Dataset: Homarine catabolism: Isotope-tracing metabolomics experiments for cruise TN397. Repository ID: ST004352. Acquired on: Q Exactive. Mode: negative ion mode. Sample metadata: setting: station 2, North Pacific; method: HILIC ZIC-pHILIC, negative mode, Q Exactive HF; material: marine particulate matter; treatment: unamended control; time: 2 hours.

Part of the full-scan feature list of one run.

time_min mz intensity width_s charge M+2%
13.51 200.0574 1.0e5 6 - -
13.51 176.0824 1.0e5 26 - -
13.51 169.0514 1.0e5 8 - -
13.51 126.0299 9.6e4 19 - -
13.51 155.0355 9.3e4 66 - -
13.51 162.0302 9.0e4 26 - -
13.51 125.0710 7.7e4 23 - -
13.51 115.0503 7.7e4 39 - -
13.51 230.1048 7.1e4 31 - -
13.51 239.1053 7.1e4 19 - -
13.51 180.0773 7.0e4 30 - -
13.51 141.0661 6.9e4 22 - -
13.51 172.0510 6.7e4 30 - -
13.51 155.0454 6.3e4 16 - -
13.51 237.0893 6.1e4 36 - -
13.51 232.0838 6.1e4 16 - -
13.51 112.0506 5.7e4 73 - -
13.51 203.0572 5.3e4 8 - -
13.52 125.0347 3.3e5 66 - -
13.52 202.0731 2.0e5 30 - -
13.52 213.0892 1.1e5 16 - -
13.52 214.0810 9.9e4 17 - -
13.52 141.0007 9.8e4 70 - -
13.52 97.0033 7.7e4 37 - -
13.52 167.0569 6.1e4 6 - -
13.52 168.0772 5.7e4 22 - -
13.52 156.0407 4.5e4 6 - -
13.55 65.9974 5.3e5 66 - -
13.55 137.0711 7.5e4 46 - -
13.55 164.0652 6.1e4 38 - -
13.55 240.0892 5.9e4 6 - -
13.55 149.0825 4.6e4 27 - -
13.57 115.0027 1.5e5 19 - -
13.57 154.9467 5.3e4 10 - -
13.57 149.9620 4.7e4 14 - -
13.59 103.0026 3.8e5 10 - -
13.59 205.1596 6.3e4 37 - -
13.59 226.9060 4.8e4 15 - -
13.60 142.9800 1.2e5 11 - -
13.60 225.0892 1.1e5 27 - -
13.60 131.0435 7.6e4 53 - -
13.60 93.0195 5.8e4 33 - -
13.60 207.0884 5.4e4 13 - -
13.60 227.1051 5.3e4 6 - -
13.62 122.0714 8.5e4 67 - -
13.62 182.0565 4.8e4 10 - -
13.62 211.9122 4.5e4 8 - -
13.63 61.0174 4.5e5 6 - -
13.63 141.0297 6.5e4 16 - -
13.65 157.1227 1.4e5 166 - -
13.65 88.9869 5.3e4 16 - -
13.66 152.9855 7.1e4 10 - -
13.66 171.1384 5.6e4 53 - -
13.68 211.0736 8.3e4 27 - -
13.68 126.0664 5.7e4 14 - -
13.68 108.0323 5.7e4 41 - -
13.68 94.9632 4.9e4 6 - -
13.68 149.0714 4.4e4 6 - -
13.69 61.0274 9.1e4 11 - -
13.69 103.0291 4.7e4 6 - -
13.71 123.0303 7.7e4 27 - -
13.72 61.0012 3.9e5 7 - -
13.74 127.0503 1.5e5 44 - -
13.74 158.0465 1.4e5 15 - -
13.74 193.0727 1.1e5 9 - -
13.74 143.0354 9.8e4 7 - -
13.74 93.0196 6.9e4 35 - -
13.74 99.0553 6.5e4 42 - -
13.74 112.0030 5.5e4 27 - -
13.75 98.0237 3.5e5 81 - -
13.75 117.0197 1.5e5 8 - -
13.75 243.1000 7.1e4 43 - -
13.75 96.0193 6.7e4 44 - -
13.75 177.0412 6.0e4 22 - -
13.79 73.0158 3.9e5 65 - -
13.79 107.0369 1.3e5 19 - -
13.79 79.0290 1.1e5 63 - -
13.79 61.0044 8.6e4 18 - -
13.79 149.0349 6.0e4 19 - -
13.79 259.0227 5.0e4 27 - -
13.79 187.0814 4.9e4 18 - -
13.79 223.0736 4.8e4 17 - -
13.79 158.0546 4.7e4 33 - -
13.80 97.0396 4.8e5 46 - -
13.80 69.0082 3.8e5 29 - -
13.80 67.0289 3.2e5 61 - -
13.80 89.0134 3.1e5 58 - -
13.80 76.0028 2.8e5 45 - -
13.80 110.0430 1.9e5 68 - -
13.80 123.0190 1.7e5 67 - -
13.80 104.0243 1.6e5 50 - -
13.80 112.0394 1.4e5 14 - -
13.80 72.9919 1.2e5 71 - -
13.80 162.0778 1.2e5 49 - -
13.80 142.0402 1.1e5 28 - -
13.80 228.0890 1.1e5 21 - -
13.80 213.0892 9.3e4 10 - -
13.80 157.0114 7.0e4 57 - -
13.80 172.9763 7.0e4 46 - -
13.80 109.0033 6.6e4 10 - -
13.80 108.0444 6.3e4 43 - -
13.80 217.0727 5.4e4 12 - -
13.80 180.0409 5.0e4 11 - -
13.82 162.0666 4.2e5 13 1 -
13.82 116.0244 3.1e5 68 - -
13.82 114.0186 2.4e5 67 - -
13.82 108.0557 2.3e5 57 - -
13.82 187.0621 2.3e5 58 - -
13.82 165.0775 1.8e5 11 - -
13.82 140.0457 1.8e5 28 - -
13.82 94.0036 1.5e5 18 - -
13.82 137.0460 1.3e5 50 - -
13.82 200.0938 1.1e5 74 - -
13.82 117.0194 1.1e5 6 - -
13.82 95.0604 1.0e5 50 - -
13.82 119.0353 1.0e5 26 - -
13.82 94.0400 1.0e5 10 - -
13.82 115.0139 9.6e4 11 - -
13.82 151.0506 9.5e4 10 - -
13.82 199.0623 9.4e4 7 - -
13.82 80.0243 9.2e4 12 - -
13.82 135.0191 8.1e4 54 - -
13.82 137.0541 8.0e4 11 - -
13.82 230.1048 7.3e4 11 - -
13.82 147.0556 6.6e4 18 - -
13.82 167.0569 6.5e4 22 - -
13.82 153.0298 6.0e4 34 - -
13.82 118.0037 5.9e4 33 - -
13.82 103.0291 5.6e4 7 - -
13.82 134.0544 5.5e4 21 - -
13.82 178.0729 5.4e4 13 - -
13.82 203.0571 5.4e4 9 - -
13.82 182.0467 5.1e4 18 - -
13.82 160.0703 5.0e4 25 - -
13.82 139.0617 4.7e4 23 - -
13.82 98.9729 4.4e4 6 - -
13.82 110.0370 4.4e4 16 - -
13.83 191.0570 9.8e4 18 - -
13.83 205.0728 9.2e4 31 - -
13.83 85.0032 7.7e4 26 - -
13.83 170.0466 6.9e4 19 - -
13.83 135.0384 5.8e4 6 - -
13.83 232.0840 5.4e4 6 - -
13.83 187.0733 4.7e4 17 - -
13.83 93.0003 4.7e4 11 - -
13.85 289.0335 4.3e5 24 - -
13.85 100.0029 1.1e5 68 - -
13.85 85.0396 6.9e4 8 - -
13.85 219.0884 5.7e4 10 - -
13.85 156.0407 5.6e4 6 - -
13.86 116.0343 9.9e4 18 - -
13.86 149.0541 6.7e4 27 - -
13.88 117.0197 1.3e5 21 - -
13.88 241.0120 6.9e4 10 - -
13.91 179.0557 2.5e5 12 - -
13.91 116.9275 1.3e5 44 - -
13.92 61.0268 9.5e4 29 - -
13.94 149.9619 5.2e4 6 - -
13.96 112.9982 1.7e5 94 - -
13.96 165.0409 5.8e4 54 - -
13.96 255.1001 5.6e4 46 - -
13.97 68.0243 8.2e4 29 - -
13.97 82.9598 8.1e4 51 - -
13.97 108.0323 5.9e4 15 - -
13.97 127.0140 5.5e4 30 - -
13.97 124.0580 4.8e4 13 - -
13.97 126.0187 4.7e4 10 - -
13.97 207.0884 4.5e4 6 - -
13.99 138.0300 1.6e5 49 - -
13.99 119.0605 1.6e5 10 - -
13.99 164.0823 1.4e5 6 - -
13.99 61.0359 1.2e5 24 - -
13.99 210.0593 1.1e5 32 - -
13.99 214.0790 7.7e4 23 - -
13.99 115.0058 7.4e4 33 - -
13.99 237.0893 6.5e4 23 - -
13.99 171.1384 5.2e4 35 - -
14.00 186.0780 3.5e5 68 - -
14.00 113.0346 2.0e5 69 - -
14.00 146.0352 1.9e5 52 - -
14.00 133.0591 1.6e5 15 - -
14.00 174.0667 1.1e5 17 - -
14.00 191.0933 1.0e5 6 - -
14.00 110.0237 9.9e4 45 - -
14.00 93.0447 9.7e4 28 - -
14.00 112.0142 8.1e4 20 - -
14.00 93.0277 7.0e4 16 - -
14.00 211.0736 5.9e4 18 - -
14.00 232.0841 4.8e4 6 - -
14.00 109.0509 4.6e4 12 - -
14.02 93.0083 4.5e5 14 - -
14.02 99.0189 4.2e5 85 - -
14.02 139.0504 1.7e5 16 - -
14.02 156.0560 1.5e5 16 - -
14.02 117.0448 1.0e5 18 - -
14.02 188.0938 9.1e4 8 - -
14.02 129.0297 9.0e4 67 - -
14.02 176.0460 8.4e4 29 - -
14.02 185.0463 7.4e4 46 - -
14.02 96.0444 7.0e4 53 - -
14.02 199.0735 6.9e4 48 - -
14.02 123.0383 5.7e4 14 - -
14.02 219.0884 5.6e4 6 - -
14.02 177.0412 5.4e4 17 - -
14.02 96.0318 5.2e4 10 - -
14.02 217.0727 4.7e4 13 - -
14.02 149.0825 4.6e4 6 - -
14.02 152.0821 4.5e4 7 - -
14.03 166.0616 1.5e5 14 - -
14.03 84.0444 8.3e4 50 - -
14.03 158.0352 8.2e4 38 - -
14.08 218.1048 5.2e4 12 - -
14.09 61.0175 4.9e5 6 - -
14.09 61.0021 2.7e5 9 - -
14.09 61.0271 1.3e5 22 - -
14.09 226.9046 4.9e4 10 - -
14.11 110.0237 9.5e4 19 - -
14.11 168.0408 6.4e4 11 - -
14.12 84.0192 2.2e5 63 - -
14.12 133.9842 1.3e5 61 - -
14.12 214.0806 9.3e4 26 - -
14.12 180.0774 8.0e4 12 - -
14.12 88.9870 6.9e4 37 - -
14.12 92.0260 6.6e4 6 - -
14.12 164.0571 6.0e4 13 - -
14.12 151.0699 5.6e4 15 - -
14.12 119.0353 5.5e4 8 - -
14.12 230.1048 5.3e4 14 - -
14.12 241.0845 5.0e4 13 - -
14.12 167.0569 4.4e4 6 - -
14.14 75.9935 2.6e5 139 - -
14.14 94.0287 2.2e5 53 - -
14.14 137.0347 2.1e5 6 - -
14.14 87.0076 2.1e5 123 - -
14.14 134.9810 1.4e5 40 - -
14.14 72.0079 1.3e5 30 - -
14.14 213.0738 1.2e5 18 - -
14.14 140.9647 1.1e5 67 - -
14.14 87.0189 1.0e5 18 - -
14.14 176.0572 9.2e4 30 - -
14.14 229.0844 7.6e4 30 - -
14.14 172.0510 5.8e4 18 - -
14.16 83.0321 4.8e4 6 - -
14.16 114.0550 4.4e4 13 - -
14.17 148.9611 2.6e5 119 - -
14.17 190.9744 1.3e5 57 - -
14.17 94.9559 6.2e4 6 - -
14.23 132.9834 4.6e5 90 - -
14.26 200.9860 8.6e4 6 - -
14.26 156.9424 6.4e4 21 - -
14.26 204.0888 4.9e4 19 - -
14.29 168.9806 1.1e5 9 - -
14.29 205.1595 6.2e4 40 - -
14.29 192.9720 5.8e4 69 - -
14.31 121.0591 4.5e4 8 - -
14.31 93.0003 4.5e4 23 - -
14.34 94.9632 5.1e4 16 - -
14.34 94.9559 4.6e4 8 - -
14.34 362.0514 4.5e4 10 - -
14.36 122.0350 4.8e5 20 - -
14.36 143.0355 5.8e4 18 - -
14.36 158.0717 5.3e4 18 - -
14.39 61.0044 5.5e4 25 - -
14.39 83.9930 5.2e4 10 - -
14.40 206.9522 1.3e5 29 - -
14.42 214.0819 9.1e4 9 - -
14.42 213.0738 7.0e4 5 - -
14.42 259.0228 6.6e4 20 - -
14.43 191.9752 6.4e4 13 - -
14.43 117.0911 5.2e4 24 - -
14.45 76.9902 3.2e5 141 - -
14.45 223.0460 7.1e4 10 - -
14.48 133.9842 1.2e5 12 - -
14.48 150.9587 5.6e4 39 - -
14.53 123.0302 5.0e4 13 - -
14.53 243.0998 4.4e4 11 - -
14.54 76.9869 4.4e5 4 - -
14.59 118.9410 3.1e5 5 - -
14.63 74.0236 5.3e5 4 - -
14.63 232.8743 4.3e5 27 - -
14.65 124.9540 4.0e5 15 - -
14.65 96.8885 3.7e5 8 - -
14.66 124.0549 4.5e5 5 - -
14.68 75.0076 4.8e5 45 - -
14.68 226.9041 3.6e5 20 - -
14.69 294.8908 4.2e5 6 - -
14.69 61.1154 4.1e5 35 - -
14.71 620.8501 4.7e5 9 - -
14.71 390.8628 4.1e5 10 - -
14.72 100.9592 4.6e5 18 - -
14.75 84.0080 4.5e5 18 - -
14.80 159.0669 5.3e5 11 - -
14.80 226.0542 3.8e5 91 - -
14.80 144.0559 3.8e5 9 - -
14.80 101.0597 3.1e5 23 - -
14.81 115.0754 4.4e5 43 - -
14.81 93.0335 3.9e5 249 - -
14.81 218.8936 2.8e5 17 - -
14.83 96.8883 2.5e5 8 - -
14.88 89.0135 3.8e5 5 - -
14.89 118.9411 3.7e5 19 - -
14.89 91.0210 3.1e5 24 - -
14.89 217.8974 2.2e5 9 - -
14.92 162.0666 3.4e5 10 - -
14.92 255.2332 2.4e5 11 - -
14.92 143.1069 2.3e5 11 - -
14.92 215.0741 2.1e5 7 - -
14.92 76.9689 1.7e5 23 - -
14.94 99.0188 4.7e5 23 - -
14.94 117.0183 1.4e5 11 - -
14.97 87.0441 3.6e5 46 - -
14.97 100.0392 1.4e5 10 - -
14.98 97.0103 5.4e5 7 - -
14.98 101.0234 2.2e5 9 - -
15.00 73.0284 2.9e5 188 - -
15.01 129.0912 1.2e5 50 - -
15.03 154.9649 2.6e5 12 - -
15.05 135.0553 1.1e5 9 - -
15.08 283.2647 1.1e5 6 - -
15.11 205.1595 5.4e4 101 - -
15.13 184.9757 1.7e5 9 - -
15.13 128.0344 1.6e5 27 - -
15.13 61.0272 1.2e5 7 - -
15.13 213.0883 5.5e4 8 - -
15.13 122.0713 4.5e4 11 - -
15.14 191.0193 1.5e5 10 - -
15.14 159.0303 6.1e4 8 - -
15.14 256.8769 5.3e4 11 - -
15.17 82.9599 5.5e4 23 - -
15.19 78.9177 1.1e5 50 - -
15.19 176.9321 6.2e4 34 - -
15.23 122.0350 5.2e5 16 - -
15.25 135.0191 7.2e4 27 - -
15.25 94.0399 6.3e4 11 - -
15.25 118.0037 5.1e4 17 - -
15.25 99.0553 4.4e4 10 - -
15.26 123.0303 5.1e4 24 - -
15.26 137.0540 4.5e4 11 - -
15.30 107.0369 8.3e4 19 - -
15.30 112.0142 7.6e4 26 - -
15.31 214.0805 8.0e4 11 - -
15.33 162.0302 5.6e4 32 - -
15.33 127.0140 5.6e4 22 - -
15.33 199.0621 4.6e4 9 - -
15.33 119.0479 4.5e4 14 - -
15.34 76.9688 1.2e5 6 - -
15.36 128.9670 2.5e5 13 1 -
15.36 155.0356 6.5e4 32 - -
15.36 85.0032 6.1e4 17 - -
15.36 93.0003 5.4e4 48 - -
15.36 165.0407 5.3e4 46 - -
15.36 103.0291 5.1e4 26 - -
15.38 213.0738 1.0e5 17 - -
15.38 125.0711 4.6e4 14 - -
15.41 214.0809 9.6e4 17 - -
15.42 103.9979 6.1e4 17 - -
15.44 73.0158 2.7e5 25 - -
15.44 92.0495 1.4e5 94 - -
15.46 107.0433 5.5e5 77 - -
15.46 146.0352 1.6e5 47 - -
15.46 166.0537 1.6e5 149 - -
15.46 76.9689 1.3e5 33 - -
15.46 61.0368 6.0e4 11 - -
15.46 182.0467 5.2e4 9 - -
15.46 252.9212 5.1e4 23 - -
15.46 172.0705 5.0e4 7 - -
15.47 121.0510 4.9e5 44 1 -
15.47 93.0083 4.6e5 27 - -
15.47 121.0397 2.7e5 39 - -
15.47 149.0461 2.6e5 42 - -
15.47 119.0241 2.0e5 77 - -
15.47 187.0621 1.9e5 26 - -
15.47 160.0621 1.2e5 7 - -
15.47 210.0593 1.0e5 25 - -
15.47 210.0784 1.0e5 22 - -
15.47 142.0402 1.0e5 13 - -
15.47 137.0460 1.0e5 17 - -
15.47 162.0778 1.0e5 10 - -
15.47 117.0199 8.8e4 12 - -
15.47 147.0304 8.6e4 17 - -
15.47 141.0297 7.7e4 27 - -
15.47 196.0626 7.3e4 15 - -
15.47 119.0354 7.1e4 15 - -
15.47 199.0621 6.1e4 11 - -
15.47 176.0460 5.8e4 56 - -
15.47 147.0556 4.9e4 37 - -
15.49 141.0661 4.5e4 17 - -
15.50 93.0196 5.0e4 8 - -
15.52 194.9303 9.1e4 24 - -
15.54 210.9079 6.7e4 44 - -
15.55 61.0174 3.3e5 15 - -
15.55 61.0266 9.7e4 10 - -
15.55 84.0444 7.3e4 71 - -
15.55 199.0735 5.8e4 22 - -
15.55 157.0115 5.5e4 28 - -
15.55 118.0037 4.8e4 10 - -
15.60 143.0355 7.5e4 54 - -
15.60 96.0193 6.4e4 56 - -
15.61 180.0774 5.4e4 29 - -
15.63 156.9423 5.1e4 13 - -
